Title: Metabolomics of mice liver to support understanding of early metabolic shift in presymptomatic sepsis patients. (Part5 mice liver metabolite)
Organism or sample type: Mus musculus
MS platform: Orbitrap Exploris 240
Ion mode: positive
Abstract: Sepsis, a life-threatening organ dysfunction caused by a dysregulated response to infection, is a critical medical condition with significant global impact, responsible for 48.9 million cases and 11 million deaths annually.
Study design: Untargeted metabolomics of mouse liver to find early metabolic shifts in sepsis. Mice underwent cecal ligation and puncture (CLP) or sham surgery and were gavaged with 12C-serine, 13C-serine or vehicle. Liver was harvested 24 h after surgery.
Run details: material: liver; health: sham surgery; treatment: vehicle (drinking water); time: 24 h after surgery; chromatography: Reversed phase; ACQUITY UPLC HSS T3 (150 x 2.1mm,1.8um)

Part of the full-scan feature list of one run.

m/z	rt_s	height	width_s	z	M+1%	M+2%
586.003	397	4.5e5	3	-	-	-
382.245	397	3.9e5	7	-	-	-
766.038	397	3.4e5	3	-	-	-
398.231	397	3.0e5	3	-	-	-
517.313	397	2.7e5	3	-	-	-
171.101	397	2.0e5	11	-	-	-
201.123	397	2.0e5	4	-	-	-
527.355	398	1.6e6	3	1	24	-
504.613	398	1.6e6	3	3	78	-
756.917	398	9.4e5	3	2	47	-
623.842	398	7.8e5	4	2	49	-
623.591	398	7.6e5	3	2	105	-
772.756	398	6.1e5	3	3	113	-
553.659	398	4.5e5	3	3	109	-
697.906	398	4.2e5	3	-	-	-
771.907	398	3.3e5	5	2	62	-
350.206	398	2.9e5	5	-	-	-
567.297	398	2.3e5	4	-	-	-
199.126	398	2.0e5	18	-	-	-
831.459	398	1.8e5	3	-	-	-
377.146	399	1.3e6	3	-	-	-
799.803	399	9.0e5	3	-	-	-
800.003	399	8.4e5	4	-	-	-
799.602	399	8.0e5	3	-	-	-
509.284	399	7.4e5	3	-	-	-
327.137	399	6.7e5	6	-	-	-
664.613	399	5.9e5	3	-	-	-
399.127	399	5.7e5	3	-	-	-
800.206	399	4.2e5	2	-	-	-
831.411	399	3.5e5	3	-	-	-
885.815	399	3.4e5	3	-	-	-
548.988	399	3.4e5	3	-	-	-
608.346	399	3.0e5	3	-	-	-
800.402	399	2.9e5	5	-	-	-
336.138	399	1.5e6	3	-	-	-
559.802	399	1.5e6	3	2	56	-
662.347	399	1.3e6	3	3	126	-
294.145	399	1.3e6	3	-	-	-
585.366	399	7.5e5	3	2	76	-
373.245	399	6.4e5	3	-	-	-
867.033	399	6.0e5	3	2	115	-
596.329	399	5.5e5	3	-	-	-
710.382	399	5.1e5	4	-	-	-
961.482	399	4.8e5	3	-	-	-
623.292	399	4.6e5	3	-	-	-
754.917	399	4.5e5	3	-	-	-
450.237	399	4.2e5	3	-	-	-
607.306	399	3.6e5	3	-	-	-
663.327	399	3.4e5	3	2	106	-
809.413	399	3.3e5	3	-	-	-
570.792	399	2.3e5	4	-	-	-
203.139	400	1.7e6	3	-	-	-
646.884	400	1.5e6	3	2	82	-
338.205	400	1.4e6	3	-	-	-
375.203	400	1.1e6	3	-	-	-
612.312	400	8.4e5	3	3	116	-
676.361	400	8.3e5	3	3	104	-
906.973	400	8.2e5	3	2	100	-
899.466	400	7.2e5	3	2	91	-
330.239	400	7.0e5	3	-	-	-
545.772	400	6.3e5	3	-	-	-
431.927	400	6.0e5	3	-	-	-
598.656	400	5.7e5	3	-	-	-
669.852	400	5.5e5	3	2	78	-
602.371	400	5.4e5	3	-	-	-
611.360	400	5.3e5	3	2	115	-
766.409	400	4.5e5	3	-	-	-
569.654	400	4.1e5	3	-	-	-
553.828	400	4.0e5	3	2	85	-
658.004	400	3.7e5	5	3	105	-
760.922	400	3.3e5	3	-	-	-
706.373	400	2.5e5	7	-	-	-
799.675	400	2.3e5	5	-	-	-
796.430	400	2.2e5	6	-	-	-
741.383	401	1.6e6	3	3	107	-
463.751	401	1.4e6	3	-	-	-
477.618	401	1.3e6	3	3	73	-
474.246	401	7.9e5	3	-	-	-
814.432	401	5.2e5	3	-	-	-
601.356	401	5.1e5	3	-	-	-
455.245	401	4.8e5	3	-	-	-
426.603	401	4.5e5	3	-	-	-
534.312	401	4.4e5	3	-	-	-
458.297	401	3.8e5	3	-	-	-
199.180	401	3.5e5	7	-	-	-
511.347	401	1.4e6	3	-	-	-
469.606	401	1.4e6	3	3	76	-
621.321	401	1.3e6	3	1	40	-
550.284	401	1.1e6	3	-	-	-
814.180	401	1.1e6	3	-	-	-
452.044	401	9.5e5	3	-	-	-
702.378	401	8.9e5	3	-	-	-
568.830	401	8.8e5	3	-	-	-
634.573	401	7.3e5	3	2	39	-
452.244	401	6.5e5	3	-	-	-
185.128	401	6.2e5	3	-	-	-
606.396	401	6.0e5	2	-	-	-
813.679	401	5.6e5	3	-	-	-
634.823	401	5.3e5	3	-	-	-
702.712	401	5.2e5	3	-	-	-
